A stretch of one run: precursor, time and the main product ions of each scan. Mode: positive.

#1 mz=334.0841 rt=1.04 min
334.0845 6
312.0725 3
311.0682 26
294.0623 9
293.0576 100
289.0554 7
288.0522 81
287.0210 2
271.0439 5
270.0417 71
269.0129 4
257.0797 1
252.0307 7
226.0386 1
224.0368 2
176.9842 6
159.0909 1
158.9736 10
141.0658 2

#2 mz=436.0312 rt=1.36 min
401.0845 7
395.0075 8
371.0339 32
367.9160 12
351.0155 31
328.9937 9
326.9098 39
324.0531 12
323.0496 40
310.9835 10
308.9003 10
299.9243 88
290.9948 8
283.0734 6
281.0398 11
268.9729 12
266.9926 16
266.0629 8
265.0634 27
254.8885 9
248.9820 6
240.0232 46
236.8781 7
232.0087 11
226.0382 11
224.0006 14
197.0376 9
196.0341 77
178.0491 60
154.0231 23
149.0231 100
136.0390 23
134.0602 14
71.0854 8
69.9073 49
50.9477 6

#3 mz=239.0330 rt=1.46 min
221.0796 6
221.0446 2
199.1151 4
198.1121 100
198.0829 3
197.1283 5
197.0804 18
196.0339 2
181.0855 6
180.1012 4
179.0693 2
179.0332 2
177.0542 16
175.0746 1
163.0744 1
153.0907 10
151.0752 2
149.0231 2
147.0439 2
142.0497 4
139.0750 3
139.0387 3
137.0595 6
135.0803 1
133.0644 1
131.9736 2
125.0595 4
125.0230 5
115.0388 1
113.9634 2
109.0647 2
95.0854 2
89.0594 2
81.0697 3
72.0807 2
57.0700 2

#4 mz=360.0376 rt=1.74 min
360.0373 100
324.0778 4
307.0698 2
306.0685 10
265.0594 2
264.0578 10
263.0549 2
257.0891 8
222.0473 2
220.0681 4
216.1230 3
116.1069 5

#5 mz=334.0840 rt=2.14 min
334.0854 7
312.0726 2
311.0680 25
294.0621 9
293.0577 96
289.0559 8
288.0523 100
271.0448 6
270.0418 81
269.0101 5
252.0303 7
224.0361 3
176.9842 6
158.9735 13
141.0651 1
121.0283 5
116.0699 1

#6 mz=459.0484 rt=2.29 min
395.0013 4
376.9944 22
374.0324 12
369.0221 4
358.9822 8
351.0153 19
341.3726 4
334.0057 8
333.0052 100
314.9942 20
307.0261 5
305.0084 6
304.9734 5
278.9929 4
274.9976 4
140.0962 4
129.0987 3
53.0067 3

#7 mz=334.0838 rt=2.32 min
334.0836 8
312.0732 3
311.0682 27
294.0617 10
293.0577 100
289.0558 7
288.0523 90
271.0439 6
270.0417 77
269.0116 4
252.0301 8
231.0641 2
224.0360 2
181.0831 1
176.9844 4
165.0870 2
158.9736 10
153.0883 3
141.0649 2
121.0284 3

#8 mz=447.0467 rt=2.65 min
424.0302 14
406.0158 17
401.0089 10
388.0112 18
384.0063 11
383.0046 100
364.9944 34
355.0092 16
346.9820 5
343.0088 3
339.0150 16
338.0025 3
337.0004 17
334.0373 10
321.0027 10
318.9900 6
316.0256 12
311.0208 17
309.0049 7
297.0054 10
296.9684 8
295.0243 9
293.0098 20
290.9916 6
280.0256 14
278.9939 17
278.9579 11
277.0146 18
274.9985 3
269.0095 9
247.1674 3
238.9996 6
238.9638 3
227.0214 5
221.0255 3
196.9888 3

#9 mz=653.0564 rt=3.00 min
653.0549 81
635.0441 15
609.0658 18
591.0575 23
573.0467 17
548.0676 13
547.0667 72
546.0593 12
529.0568 29
521.0868 33
514.0334 32
505.0606 14
503.0792 66
502.0728 14
501.0599 16
488.0533 35
477.0983 20
476.0947 14
475.0859 19
461.0665 23
367.0078 24
348.9993 33
333.0036 12
330.9889 75
323.0199 39
314.9945 20
307.0247 31
305.0099 100
302.9941 25
295.0252 12
291.0536 16
289.0151 86
277.0151 37
231.0644 24
217.0859 18
189.0908 21

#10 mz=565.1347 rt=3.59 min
547.1373 3
529.1229 2
503.1496 3
487.0985 1
486.1416 1
485.1424 5
483.1406 1
482.1378 3
449.1218 1
305.0642 2
304.0532 2
303.0482 2
287.0746 8
286.0750 2
273.0760 4
270.0702 1
269.0626 4
262.0782 2
261.0757 16
244.0681 13
243.1140 3
243.0642 100
233.0812 2
231.0637 2
219.0651 3
217.0852 9
217.0484 1
215.0697 7
191.0692 1
187.0745 3
151.0722 1
151.0385 1
120.0804 1
109.0280 1
86.0961 2

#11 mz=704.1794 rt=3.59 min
662.3890 4
384.1224 5
384.0707 5
383.1203 36
382.0343 4
347.2206 4
345.2047 3
345.0570 44
343.0406 11
329.2113 5
324.0781 4
323.0753 52
306.0682 9
305.0648 94
305.0318 4
304.0540 4
303.0495 51
299.0533 6
293.0479 5
291.0555 4
287.0528 4
277.0698 10
275.0368 10
273.0738 4
269.0432 13
263.0539 32
262.0790 9
261.0753 100
259.0598 11
243.0652 19
231.0647 14
219.0646 34
217.0849 5
123.0438 5
119.0854 4
86.0964 4

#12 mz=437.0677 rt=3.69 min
437.0685 21
419.2010 12
418.2344 1
404.2122 3
401.1842 2
317.0762 16
316.0718 100
315.0643 35
313.1862 2
306.1442 1
300.0729 3
299.0694 24
288.1321 1
288.0745 6
287.0696 28
203.0816 2
146.0597 2
143.0811 3
135.0997 1
134.0962 2
120.0806 3
86.0962 4
58.0653 5

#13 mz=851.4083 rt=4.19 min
655.3129 1
654.3063 7
566.2749 3
565.0654 1
549.2675 7
548.2650 42
530.2541 3
520.2705 3
463.1720 1
457.2299 2
456.2287 13
455.2253 40
424.2012 4
420.1770 12
419.1740 100
418.2302 3
417.2273 3
415.2344 1
406.1910 2
382.1545 3
378.1958 1
378.1232 2
363.1849 4
363.1132 2
362.1004 1
350.1866 2
349.1840 9
331.1731 3
321.1020 5
313.1623 2

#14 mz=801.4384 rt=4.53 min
438.2176 16
437.2146 96
419.2070 1
409.2194 1
401.1938 5
388.2164 15
387.2130 100
248.1697 4
247.1662 43
163.0362 1

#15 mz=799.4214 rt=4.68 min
440.2334 14
439.2300 100
438.2178 11
437.2148 13
411.2354 1
403.2090 3
385.1975 1
384.1853 1
383.1820 2
306.1415 2

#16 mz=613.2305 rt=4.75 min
613.2307 54
474.1878 10
473.1845 78
455.1740 10
432.0965 7
417.1303 13
416.1268 100
398.1162 40
392.0765 23
391.0701 70
380.1080 9
370.1216 12
363.0749 14
352.1116 16
335.0078 33
317.1062 9
308.0696 12
307.0129 56
302.0592 7
294.0906 36
292.0745 10
290.0591 14
288.0803 5
284.0482 6
277.0851 6
276.0800 50
275.0685 5
274.0643 46
272.0482 14
270.0414 6
230.0746 11
228.0591 14
204.1505 9
134.1087 10
121.1009 6
108.0932 5

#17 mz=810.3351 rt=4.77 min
614.2338 24
613.2308 100
595.2212 3
474.1880 8
473.1845 49
455.1743 6
448.1274 7
432.0966 3
417.1302 10
416.1268 64
409.0803 3
399.1190 4
398.1161 25
392.0713 18
391.0701 38
380.1083 5
370.1214 6
363.0750 6
352.1111 7
336.0068 3
335.0078 12
317.1068 3
308.0693 6
307.0128 18
302.0585 3
294.0905 20
292.0743 4
290.0590 5
277.0840 3
276.0800 26
274.0642 19
272.0480 6
230.0744 4
228.0587 3
204.1506 5
134.1088 4

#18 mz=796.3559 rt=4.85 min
600.2554 22
599.2527 93
581.2404 2
569.2424 7
460.2086 10
459.2056 53
449.1309 11
448.1281 68
432.0962 4
430.1979 3
429.1949 14
419.1751 10
409.0811 2
402.1479 16
401.2300 5
393.0699 13
392.0673 100
391.0703 33
384.1372 8
374.0611 5
370.1214 3
363.0752 3
359.1154 3
358.1096 3
354.1269 3
345.0158 5
336.0035 12
335.0077 9
307.0131 12
262.1010 11
258.0695 6
244.0908 3
242.0747 6
230.0747 6
201.0905 3
177.1636 3

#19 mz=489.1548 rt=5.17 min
489.1562 1
471.1074 1
449.1310 11
448.1279 76
419.0892 2
393.0682 12
392.0653 100
391.0573 3
374.0550 6
363.0266 2
359.0305 1
350.0547 4
346.0200 1
345.0158 9
337.0062 2
336.0031 20
334.9949 3
322.0596 1
293.9924 2
280.0496 2
278.9819 3
219.1010 2
180.1013 2

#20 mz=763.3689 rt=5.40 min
763.3690 56
623.3228 2
443.1913 2
442.1887 15
437.1833 4
435.1461 1
420.1764 13
419.1729 100
417.1327 3
402.1654 6
401.1624 45
385.1979 2
383.1549 1
373.1673 2
355.1566 3
320.1527 1
309.0777 1
302.1418 9
298.1401 3
297.1364 32
293.1417 1
291.1261 4
280.1295 7
279.1260 85
277.1112 2
277.0865 1
261.1147 10

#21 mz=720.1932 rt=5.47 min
703.1179 3
685.1056 2
584.1002 2
524.0945 17
523.0915 100
522.1029 1
468.0312 6
467.0287 38
466.0211 4
448.1282 8
445.0674 1
439.0345 1
428.0176 2
424.0105 1
411.0134 4
399.2135 2
397.0228 2
392.0657 8
371.2181 2
363.0143 1
362.0071 5
360.0536 1
346.0124 2
345.0076 1
336.0026 1
273.0751 3
271.0581 1
243.0645 2
111.0439 2
85.0284 2
83.0491 1

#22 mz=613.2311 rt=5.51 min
613.2313 90
595.2184 4
474.1888 7
473.1848 38
467.1252 5
455.1749 5
432.0965 13
429.1945 4
417.1313 11
416.1270 60
409.0810 8
399.1197 5
398.1164 37
392.0760 24
391.0703 100
380.1106 5
370.1207 5
363.0751 17
352.1114 11
335.0078 42
334.0727 5
317.1698 4
317.1065 4
316.6693 22
309.0776 4
308.0697 4
308.0163 5
307.0131 70
302.0597 5
294.0905 12
290.0590 4
277.0869 4
276.0800 16
274.0638 12
272.0479 5
228.0590 4

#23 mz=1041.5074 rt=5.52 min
1041.5052 8
845.4048 2
844.3987 2
648.3035 3
616.3644 2
489.1548 1
449.1306 11
448.1277 100
447.1357 1
446.1324 2
419.0889 2
393.0680 8
392.0652 87
391.0654 1
390.0700 2
374.0551 3
350.0546 1
345.0157 4
336.0031 11
334.9954 1

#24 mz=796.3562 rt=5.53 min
600.2556 24
599.2524 100
582.2462 2
581.2418 10
569.2420 4
551.2326 2
460.2094 2
459.2055 11
448.1277 5
433.1013 3
432.0967 9
430.1982 2
429.1949 9
409.0807 9
402.1483 6
393.0804 4
392.0746 32
391.0702 85
385.1403 2
384.1371 13
381.0851 2
380.0737 2
375.0752 2
374.0669 3
366.1267 2
364.0784 2
363.0752 13
362.0652 2
352.1127 2
336.0086 3
335.0077 26
334.0731 3
308.0157 4
307.0129 40
262.1012 2
201.0906 2

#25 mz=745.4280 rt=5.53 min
398.2420 3
398.1987 14
397.1974 100
385.1973 1
372.2215 1
371.2188 7
243.1351 7
231.1715 1
177.0519 13
163.0362 2

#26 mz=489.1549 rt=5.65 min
489.1484 1
449.1306 10
448.1276 74
443.1261 1
419.0890 2
393.0680 11
392.0651 100
391.0578 2
374.0548 5
363.0258 2
350.0546 4
346.0199 1
345.0156 9
337.0060 2
336.0030 20
334.9947 3
322.0601 1
293.9923 2
280.0493 2
278.9816 3
180.1014 2

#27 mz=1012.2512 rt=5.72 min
815.1462 10
814.1312 8
798.1409 7
797.1368 41
779.1270 13
772.1622 7
771.1572 43
753.1465 27
616.3654 26
600.0334 21
582.0221 7
572.0373 7
556.0428 20
540.0925 16
539.0862 26
527.0887 9
523.0906 54
522.0831 50
521.0755 19
510.0795 12
509.0755 100
497.0753 14
495.0950 15
494.0893 41
483.0957 9
482.0861 9
481.0806 43
467.0288 19
453.0131 39
449.1313 14
448.1280 46
419.1745 29
393.0681 12
392.0654 51
336.0025 8
203.0698 7

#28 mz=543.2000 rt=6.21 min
525.1461 1
507.1379 2
484.2494 1
483.2466 4
355.1485 11
354.1449 100
353.1373 35
337.2729 2
336.1343 5
329.2105 2
325.1066 6
325.0350 1
307.0955 5
306.2784 1
272.0664 1
271.0587 2
245.0436 3
243.0649 1
238.0163 2
237.0129 33
219.0022 3
203.0336 2
184.1691 2
146.9815 7
120.9659 8
117.0544 4
109.1009 2
104.1068 5
95.0854 1
86.0963 2
81.0699 1

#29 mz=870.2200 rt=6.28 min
546.1104 12
545.1066 86
529.1096 5
528.1019 6
527.0965 20
517.1115 8
511.0994 5
501.1169 7
499.1006 10
489.1167 17
483.1054 6
473.1221 18
471.1064 17
455.1113 9
445.1277 12
291.0860 5
283.0591 8
275.0545 35
274.0784 7
273.0751 100
273.0406 6
271.0597 11
258.0471 7
257.0439 71
255.0645 19
247.0591 8
246.0518 11
243.0645 40
229.0489 8
219.0647 11
217.0490 13
202.0620 12
201.0543 7
191.0699 26
189.0540 5
173.0593 8

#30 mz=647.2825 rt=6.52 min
647.2798 100
508.2375 16
507.2341 91
441.2236 2
385.1976 2
383.2177 2
374.1758 7
371.2182 7
369.2032 5
358.0362 2
357.2047 2
351.1585 5
334.1530 1
333.1498 16
331.1338 3
306.2786 6
301.1776 2
299.0524 4
273.0754 3
235.1331 2
231.1720 2
229.1566 2
229.0471 4
201.1633 2
187.1481 2
163.0363 5
159.1170 2
147.1168 2
145.1015 3
119.0856 2
109.1013 3
107.0855 2
95.0853 3
95.0492 2
81.0699 2
70.0578 3

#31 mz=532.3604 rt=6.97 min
532.3602 36
492.1557 1
460.1281 1
353.1999 1
343.2274 1
337.2355 1
336.2580 7
335.2546 79
221.0974 4
220.0939 100
195.0024 2
109.1010 1
95.0852 1
81.0696 2
69.0698 1

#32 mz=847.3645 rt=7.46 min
650.2621 6
607.2394 2
606.2370 12
591.2155 2
588.2262 2
489.1540 3
487.1133 4
477.1264 4
476.1226 26
453.1572 3
449.1320 14
448.1278 77
443.0884 4
433.0998 4
432.0961 17
419.0893 2
409.1324 4
406.0810 4
403.0582 3
395.0509 4
394.0447 3
393.0681 11
392.0652 100
377.0402 2
376.0324 3
374.0547 4
351.0613 3
350.0546 5
345.0162 6
336.0030 15
229.1946 4
201.1633 13
184.0730 2
175.1477 6
145.1008 4
105.0696 3

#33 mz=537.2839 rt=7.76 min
455.1701 2
413.1582 7
396.1514 2
395.1478 19
378.1407 2
377.1373 18
342.1407 2
341.1374 17
297.0751 4
295.0589 1
285.0751 1
272.0629 7
271.0595 100
259.0593 1

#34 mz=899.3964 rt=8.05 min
899.3855 14
703.2969 5
702.2935 5
681.3117 17
680.3090 74
662.2994 6
638.2932 6
637.2914 29
610.2631 24
609.2599 100
512.2088 5
485.2214 7
483.2048 7
466.1333 12
465.1308 90
463.1485 6
453.1836 6
448.1268 8
447.1171 8
442.2036 9
440.1878 14
438.1437 23
421.1415 11
413.1602 6
412.1558 37
392.0635 5
391.0537 4
364.0703 11
341.0909 5
336.0765 7
236.0890 7
189.1267 5
184.0729 6
175.1482 4
163.0237 5
147.1167 6

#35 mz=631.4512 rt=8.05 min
631.4525 40
613.4393 3
354.2324 10
353.2290 100
338.2387 1
337.2718 1
337.2344 14
335.2189 3
319.2234 1
307.2270 1
306.2788 1
301.0320 1
203.1794 3
201.1635 2
195.0993 1
191.1796 1
161.1323 1
159.1165 1
149.1319 1
147.1165 2
145.1010 1
135.1166 2
133.1009 2
123.1164 2
121.1008 2
119.0853 2
109.1010 3
107.0855 2
105.0697 1
95.0853 5
93.0699 2
83.0854 1
81.0698 5
79.0541 1
69.0698 2
67.0542 3

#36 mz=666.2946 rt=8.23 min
666.2905 33
648.2830 7
624.2788 6
623.2768 25
596.2487 20
595.2453 81
526.3936 14
525.3900 34
471.2084 5
452.1179 15
451.1153 100
449.1357 6
440.1881 7
434.1123 8
433.1027 9
428.1883 6
424.1282 25
412.1566 25
407.1255 14
398.1405 14
392.0664 5
387.2126 11
385.1968 5
378.1233 5
350.0552 7
322.0606 7
283.2625 11
274.0375 5
256.0264 6
247.1660 13
189.1276 7
187.1479 5
175.1482 5
147.1164 8
95.0867 6
81.0711 5

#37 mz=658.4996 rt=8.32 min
658.5001 100
461.1320 1
354.2324 6
353.2292 54
344.2549 1
337.2338 1
335.2213 1
306.2786 3
246.0474 1
245.0435 2
201.1484 1
109.1010 2
95.0855 2
93.0698 1
83.0853 1
81.0698 2
69.0699 1
67.0543 1

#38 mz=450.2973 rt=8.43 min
450.2970 10
410.2732 17
409.2699 100
283.2624 7

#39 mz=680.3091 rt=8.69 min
680.3088 35
662.2986 5
638.2948 6
637.2913 26
610.2631 16
609.2598 81
512.2083 6
485.2220 8
483.2059 8
466.1338 12
465.1307 100
463.1500 5
453.1832 6
448.1266 8
447.1175 10
442.2029 9
440.1882 12
438.1431 20
421.1404 14
413.1602 6
412.1557 37
406.0803 5
394.1449 4
392.1379 4
391.0543 7
364.0708 13
341.0912 5
336.0756 9
288.0522 9
270.0414 9
189.1271 6
187.1478 5
175.1479 4
152.1067 5
147.1165 8
100.1119 4

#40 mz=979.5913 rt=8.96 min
979.5921 100
818.5434 2
817.5400 6
700.3559 9
699.3527 48
683.3580 1
576.5052 1
575.5008 1
538.3052 6
537.3018 39
421.1303 3
365.1040 5
347.0937 3
340.2916 1
339.2888 1
307.2816 1
306.2781 6
262.2241 1
261.2210 1
259.0781 2
203.0520 2
185.0417 1
121.1009 1
109.1009 1
95.0853 1
81.0697 1

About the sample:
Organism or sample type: Alternaria
Mass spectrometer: Q Exactive
Method: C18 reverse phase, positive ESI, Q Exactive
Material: fungal culture extract
Extract: ethyl acetate
Time: 3 weeks
Data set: Chemical and Genetic Fungal Diversity
Tags: LCMS, ALTERNARIA
